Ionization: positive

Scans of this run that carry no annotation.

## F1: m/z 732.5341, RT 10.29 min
# Product m/z|norm. int.
117.0920|7
339.8910|14
380.2716|10
419.0209|9
431.2632|9
479.3035|7
507.2803|7
540.9532|7
547.3673|7
651.4886|7
693.2045|9
706.4887|10
711.1559|9
729.1227|9
730.1521|13
730.5334|8
730.5937|10
732.5391|100

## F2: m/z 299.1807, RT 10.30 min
# Product m/z|norm. int.
117.9603|6
129.9872|5
138.0519|4
243.0571|8
252.0297|5
255.1346|6
257.2356|5
271.0118|4
283.1734|10
297.1654|7
299.1821|100

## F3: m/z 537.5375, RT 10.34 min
# Product m/z|norm. int.
129.9875|5
142.1293|4
187.0300|4
215.7865|5
254.1800|4
281.3018|19
282.2813|78
283.2809|20
299.3043|37
300.3154|7
301.3031|5
341.1532|4
369.9640|4
417.3166|5
484.2859|4
489.8255|5
489.9988|4
537.5393|100

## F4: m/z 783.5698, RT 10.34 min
# Product m/z|norm. int.
117.0867|12
191.0451|9
222.8588|8
480.8217|10
503.3109|8
511.3436|13
590.4606|8
612.9103|9
725.4937|19
725.5420|9
726.4912|10
743.7772|11
759.8537|17
779.5353|11
779.6025|12
781.0444|10
781.9498|10
783.5704|100

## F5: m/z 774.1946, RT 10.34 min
# Product m/z|norm. int.
90.9784|24
110.0527|22
186.1204|25
193.0795|20
211.9986|23
373.9161|41
391.2479|21
393.2692|22
684.5629|22
686.5090|25
723.3181|31
725.7925|21
770.6272|100
770.9318|55
771.6149|55
771.9321|22
772.5266|46
774.1920|91

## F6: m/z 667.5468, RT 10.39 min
# Product m/z|norm. int.
139.0724|6
204.0268|5
232.1105|6
243.1580|7
248.2062|8
280.1198|5
287.1470|5
287.1786|6
300.0886|6
387.2443|6
415.1959|7
500.1324|5
559.5284|7
568.8735|5
619.1059|6
664.2878|5
665.4384|9
667.5538|100

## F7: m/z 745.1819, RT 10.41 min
# Product m/z|norm. int.
178.9070|25
390.3066|24
402.2762|28
463.8085|29
526.3576|25
553.8608|26
576.1353|25
698.5162|23
720.4857|26
725.1735|39
725.4845|58
725.8301|33
731.7661|24
741.7024|24
742.4803|42
743.0077|100
743.1987|46
743.4625|35

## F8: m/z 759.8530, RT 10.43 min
# Product m/z|norm. int.
214.1445|7
243.1580|8
244.1612|9
337.2078|11
359.9074|8
382.1878|8
427.9467|9
716.9652|8
722.9557|8
734.8101|8
755.8453|13
756.0461|11
757.5277|9
757.6136|27
758.1243|20
758.1868|10
758.3381|16
759.8473|100

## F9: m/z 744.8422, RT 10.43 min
# Product m/z|norm. int.
132.9811|14
209.0719|9
313.2155|9
343.1533|10
365.1891|8
508.7089|9
510.0331|11
577.9904|10
621.4117|13
661.4479|10
683.5760|8
697.0377|12
725.2527|17
726.4567|9
740.8476|16
741.1793|11
741.8380|8
744.8428|100

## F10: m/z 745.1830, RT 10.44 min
# Product m/z|norm. int.
101.0953|9
115.0750|7
117.9585|8
410.8572|8
487.3254|8
658.4730|8
725.4900|8
725.7335|10
725.8339|18
726.1644|9
738.6719|8
741.4553|8
741.5125|10
742.4025|9
742.4351|9
742.5186|8
743.1763|8
745.1758|100

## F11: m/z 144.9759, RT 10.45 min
# Product m/z|norm. int.
121.9660|100
123.9638|6
131.9608|21

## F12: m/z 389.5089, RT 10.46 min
# Product m/z|norm. int.
124.1062|86
144.9867|79
148.9798|76
161.0234|100
182.8944|55
185.0522|79
225.9461|69
295.9926|59
313.1055|69
327.9798|90
345.2264|62
355.1540|76
376.9444|65
387.2593|62

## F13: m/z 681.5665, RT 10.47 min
# Product m/z|norm. int.
115.9624|7
133.9631|7
149.1306|7
214.9878|8
235.0796|7
252.0485|8
288.9290|10
341.0383|8
369.2695|7
377.2343|10
387.1201|7
469.0128|8
571.4640|7
599.9867|8
616.0089|9
670.3913|7
676.4975|7
681.5639|100

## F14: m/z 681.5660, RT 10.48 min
# Product m/z|norm. int.
174.9731|6
195.1457|7
216.1213|7
230.1126|6
335.1328|5
377.9941|6
379.2236|5
439.1043|5
447.2926|6
483.1352|5
500.1006|6
550.7819|5
612.9177|8
634.4258|5
635.3068|7
679.3474|10
679.5071|5
681.5659|100

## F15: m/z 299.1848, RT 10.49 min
# Product m/z|norm. int.
113.1314|7
134.9969|5
137.0566|7
150.0937|5
184.8910|9
214.0880|8
253.1729|9
259.1491|4
271.1292|5
283.1841|6
293.9924|6
297.1295|5
297.1742|9
297.2494|7
299.1841|100

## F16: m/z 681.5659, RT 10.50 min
# Product m/z|norm. int.
134.9997|5
239.0903|7
257.0554|4
281.1323|4
337.3185|6
379.9223|5
383.2341|6
465.2270|4
513.0439|5
518.9664|5
547.8562|5
554.3971|5
651.4907|4
663.4302|5
666.7275|5
679.5793|5
679.9886|5
681.5710|100
